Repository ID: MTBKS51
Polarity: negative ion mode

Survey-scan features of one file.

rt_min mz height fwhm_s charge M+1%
0.71 288.939 6.6e2 4 1 22
0.71 516.900 5.1e2 3 1 51
0.71 500.922 5.0e2 3 - -
0.71 502.923 3.7e2 3 - -
0.71 273.965 3.2e2 5 - -
0.71 501.923 3.0e2 3 - -
0.71 503.919 1.7e2 3 - -
0.71 388.943 1.6e2 3 - -
0.71 745.861 1.2e2 3 - -
0.71 860.843 9.8e1 3 - -
0.71 634.869 9.1e1 3 - -
0.71 748.855 8.6e1 3 - -
0.71 874.814 7.7e1 3 - -
0.72 272.960 8.4e2 5 - -
0.72 402.920 4.9e2 4 1 40
0.72 174.959 3.8e2 6 - -
0.72 114.989 3.3e2 6 - -
0.72 274.961 3.2e2 4 1 23
0.72 386.946 2.6e2 4 - -
0.72 630.878 2.6e2 3 1 58
0.72 532.876 2.5e2 3 1 40
0.72 418.898 1.9e2 3 1 24
0.72 616.904 1.7e2 2 - -
0.72 614.901 1.6e2 3 - -
0.72 744.861 1.6e2 3 - -
0.72 304.919 1.5e2 5 - -
0.72 760.837 1.3e2 3 1 72
0.72 130.977 1.1e2 3 - -
0.72 520.894 8.6e1 3 - -
0.72 858.840 7.8e1 2 - -
0.73 646.858 1.7e2 3 - -
0.73 387.947 1.4e2 4 - -
0.76 242.943 8.9e2 2 - -
0.76 158.979 8.9e2 6 1 20
0.76 326.905 7.5e2 2 - -
0.76 410.866 6.1e2 2 - -
0.76 328.905 2.8e2 2 - -
0.76 662.750 2.1e2 2 - -
0.76 145.934 9.0e1 2 - -
0.78 296.885 1.6e3 3 - -
0.78 380.846 1.4e3 3 - -
0.78 548.768 1.3e3 3 - -
0.78 464.807 1.2e3 3 - -
0.78 800.655 1.0e3 2 - -
0.78 632.731 1.0e3 3 - -
0.78 716.691 9.8e2 2 - -
0.78 884.614 7.5e2 2 - -
0.78 802.652 6.9e2 3 - -
0.78 550.768 6.3e2 3 - -
0.78 886.613 6.0e2 2 - -
0.78 968.575 5.9e2 2 - -
0.78 718.692 5.8e2 3 - -
0.78 634.730 5.8e2 2 - -
0.78 212.924 5.6e2 4 - -
0.78 970.579 5.1e2 2 - -
0.78 466.808 5.0e2 3 - -
0.78 382.847 4.9e2 3 - -
0.78 1052.541 4.7e2 2 - -
0.78 972.574 2.0e2 2 - -
0.78 888.611 1.9e2 3 - -
0.78 720.697 1.8e2 3 - -
0.78 112.988 1.8e2 3 - -
0.78 214.924 9.8e1 3 - -
0.78 1896.162 9.6e1 2 - -
0.79 298.886 4.6e2 3 - -
0.79 130.962 2.7e2 4 - -
0.79 806.609 1.3e3 2 - -
0.79 808.609 9.5e2 2 - -
0.79 722.649 8.6e2 2 - -
0.79 638.686 8.1e2 2 - -
0.79 724.647 5.9e2 2 - -
0.79 640.688 5.1e2 4 - -
0.79 472.763 3.9e2 2 - -
0.79 1144.463 3.1e2 3 - -
0.79 894.570 2.9e2 2 - -
0.79 978.532 2.8e2 3 - -
0.79 874.607 1.2e2 4 - -
0.80 128.960 2.8e3 4 - -
0.80 470.767 8.4e2 3 - -
0.80 386.807 7.7e2 3 - -
0.80 554.730 6.5e2 3 - -
0.80 812.574 6.5e2 2 - -
0.80 902.496 2.8e2 2 - -
0.80 988.457 1.9e2 2 - -
0.80 129.967 9.0e1 4 - -
0.81 936.509 1.7e2 3 - -
0.81 880.554 1.3e2 4 - -
0.82 173.108 2.9e2 3 - -
0.83 104.037 6.4e2 2 - -
0.83 131.049 6.1e2 2 - -
0.84 145.062 1.2e3 3 - -
0.84 132.032 1.1e3 2 - -
0.84 110.903 3.7e2 2 - -
0.84 333.063 2.6e2 4 - -
0.84 127.053 2.2e2 2 - -
0.84 678.643 1.1e2 3 - -
0.85 245.046 3.6e2 3 - -
0.85 195.053 1.5e2 2 - -
0.85 128.039 8.8e1 3 - -
0.85 162.941 1.8e3 2 - -
0.85 197.920 2.3e2 4 - -
0.85 775.608 1.3e2 2 - -
0.85 437.778 1.1e2 2 - -
0.85 469.785 1.1e2 3 - -
0.85 570.741 8.6e1 2 - -
0.86 703.960 1.1e2 2 - -
0.87 259.026 8.1e1 4 - -
0.91 316.746 2.9e2 7 - -
0.91 603.007 1.2e2 5 - -
0.91 126.909 1.2e2 3 - -
0.92 565.051 4.9e2 14 1 20
0.93 232.893 2.3e2 7 - -
0.93 606.074 1.9e2 5 1 23
0.93 575.016 1.8e2 3 - -
0.94 439.087 1.1e3 3 1 18
0.94 476.996 5.6e2 4 1 13
0.94 854.086 3.2e2 3 - -
0.94 404.110 3.1e2 3 - -
0.94 449.977 1.1e2 4 - -
0.94 1134.151 8.9e1 4 - -
0.94 893.022 7.8e1 4 - -
0.95 791.040 3.5e3 3 1 27
0.95 718.155 2.2e3 2 - -
0.95 378.038 2.1e3 3 - -
0.95 837.031 1.4e3 3 1 30
0.95 880.211 1.2e3 2 1 35
0.95 799.074 1.0e3 2 - -
0.95 424.031 9.1e2 3 - -
0.95 511.967 9.0e2 7 - -
0.95 423.039 8.7e2 2 - -
0.95 341.111 6.8e2 3 1 19
0.95 456.001 3.8e2 2 - -
0.95 601.136 3.7e2 3 - -
0.95 566.159 3.6e2 3 1 21
0.95 801.073 3.0e2 2 - -
0.95 755.087 2.4e2 2 - -
0.95 1039.154 2.2e2 3 1 50
0.95 819.146 1.3e2 4 - -
0.95 1016.139 1.1e2 3 - -
0.95 1207.062 1.1e2 2 - -
0.95 242.084 1.0e2 4 - -
0.95 209.070 9.7e1 4 - -
0.95 179.058 8.2e1 3 - -
0.96 436.049 4.1e2 3 1 20
0.96 175.027 3.3e2 6 - -
0.96 883.022 1.7e2 2 - -
0.96 795.035 1.6e2 3 - -
0.96 358.034 1.4e2 2 - -
0.96 643.179 1.1e2 2 - -
0.96 1253.064 9.5e1 2 - -
0.96 894.011 9.1e1 4 - -
0.96 926.968 2.5e2 3 1 30
0.96 557.955 2.3e2 6 - -
0.96 540.061 1.6e2 3 - -
0.96 972.959 1.2e2 3 - -
0.97 513.966 2.2e2 7 - -
0.98 115.005 1.8e2 18 - -
0.98 647.893 1.7e2 6 - -
1.00 133.017 1.5e2 12 - -
1.00 232.890 1.0e2 6 - -
1.01 649.894 8.4e1 6 - -
1.14 503.167 8.1e1 5 - -
1.18 360.000 8.8e1 7 - -
1.20 344.037 1.2e2 6 - -
1.23 344.035 1.1e2 4 - -
1.26 358.997 8.2e1 5 - -
1.29 423.035 7.8e2 4 - -
1.29 557.952 1.1e2 5 - -
1.29 424.030 8.8e2 3 1 17
1.29 423.038 8.7e2 3 - -
1.34 337.085 8.7e1 6 - -
1.42 210.092 7.7e1 3 - -
1.45 307.085 1.8e2 8 - -
1.45 667.080 1.9e2 6 1 40
1.45 651.119 1.2e2 7 1 28
1.45 308.079 1.0e2 5 - -
1.45 143.049 9.1e1 8 - -
1.46 306.077 9.8e2 9 - -
1.46 272.092 2.9e2 9 - -
1.46 666.075 2.7e2 6 - -
1.46 358.993 2.5e2 10 - -
1.46 344.037 2.3e2 10 - -
1.47 359.999 2.0e2 11 - -
1.47 210.089 9.2e1 5 - -
1.48 254.082 1.8e2 9 - -
1.48 128.038 8.4e1 9 - -
1.53 540.057 2.9e2 8 1 21
1.64 436.044 3.9e2 9 1 19
1.83 330.124 8.4e1 4 - -
1.87 763.217 1.3e2 3 - -
1.89 611.148 6.9e2 4 1 29
1.89 665.060 8.2e1 4 - -
1.90 513.150 2.3e2 5 - -
1.97 645.190 1.9e2 4 1 22
1.97 515.166 1.6e2 4 - -
1.98 763.220 1.2e2 3 - -
2.01 450.059 3.4e2 4 1 19
2.02 647.206 2.0e2 4 1 27
2.05 685.188 1.3e2 4 1 29
2.18 340.133 1.0e2 2 - -
